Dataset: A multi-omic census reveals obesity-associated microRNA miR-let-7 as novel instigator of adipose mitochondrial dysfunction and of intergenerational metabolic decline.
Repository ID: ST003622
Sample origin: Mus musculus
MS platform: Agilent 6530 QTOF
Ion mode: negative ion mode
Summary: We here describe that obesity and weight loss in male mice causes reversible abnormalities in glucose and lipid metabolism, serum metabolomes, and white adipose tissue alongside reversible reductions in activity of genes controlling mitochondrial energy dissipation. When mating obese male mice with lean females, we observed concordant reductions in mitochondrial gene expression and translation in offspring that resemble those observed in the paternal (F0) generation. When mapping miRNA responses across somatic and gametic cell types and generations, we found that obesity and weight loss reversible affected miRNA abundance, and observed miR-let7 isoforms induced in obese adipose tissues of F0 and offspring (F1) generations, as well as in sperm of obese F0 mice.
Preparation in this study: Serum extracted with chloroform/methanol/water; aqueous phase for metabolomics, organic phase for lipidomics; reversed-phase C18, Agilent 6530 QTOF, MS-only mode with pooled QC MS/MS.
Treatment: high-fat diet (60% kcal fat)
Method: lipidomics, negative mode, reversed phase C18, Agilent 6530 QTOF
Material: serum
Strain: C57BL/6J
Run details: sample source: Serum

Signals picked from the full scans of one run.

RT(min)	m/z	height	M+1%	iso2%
6.41	915.582	2.0e3	-	-
6.41	932.540	1.4e3	46	-
6.41	1102.559	1.4e3	85	-
6.41	884.640	1.3e3	-	-
6.41	1115.673	1.2e3	-	-
6.41	401.132	1.2e3	-	-
6.42	886.552	1.9e3	-	-
6.42	910.529	1.6e3	60	-
6.42	990.547	1.4e3	61	-
6.42	924.648	1.1e3	-	-
6.43	1092.661	1.4e3	-	-
6.43	900.656	1.3e3	-	-
6.43	311.165	1.2e3	-	-
6.44	996.554	3.0e3	62	-
6.44	812.656	1.7e3	-	-
6.44	819.616	1.7e3	-	-
6.44	862.605	1.5e3	-	-
6.44	321.001	1.4e3	-	-
6.44	1078.558	1.3e3	53	-
6.44	430.154	1.2e3	-	-
6.44	1072.545	1.1e3	-	-
6.45	277.183	2.9e3	-	-
6.45	283.034	2.0e3	-	-
6.45	974.572	1.6e3	56	-
6.45	983.014	1.4e3	-	-
6.45	456.995	1.4e3	-	-
6.45	311.169	1.3e3	-	-
6.46	269.093	1.8e3	-	-
6.46	531.440	1.5e3	-	-
6.46	908.551	1.3e3	-	-
6.46	335.037	1.1e3	-	-
6.46	545.455	2.6e3	39	-
6.47	818.631	3.4e3	-	-
6.47	892.584	2.1e3	-	-
6.47	225.004	2.0e3	-	-
6.47	309.173	1.9e3	-	-
6.47	864.578	1.2e3	-	-
6.47	910.550	1.1e3	-	-
6.48	305.215	2.9e3	-	-
6.48	564.533	1.8e3	45	-
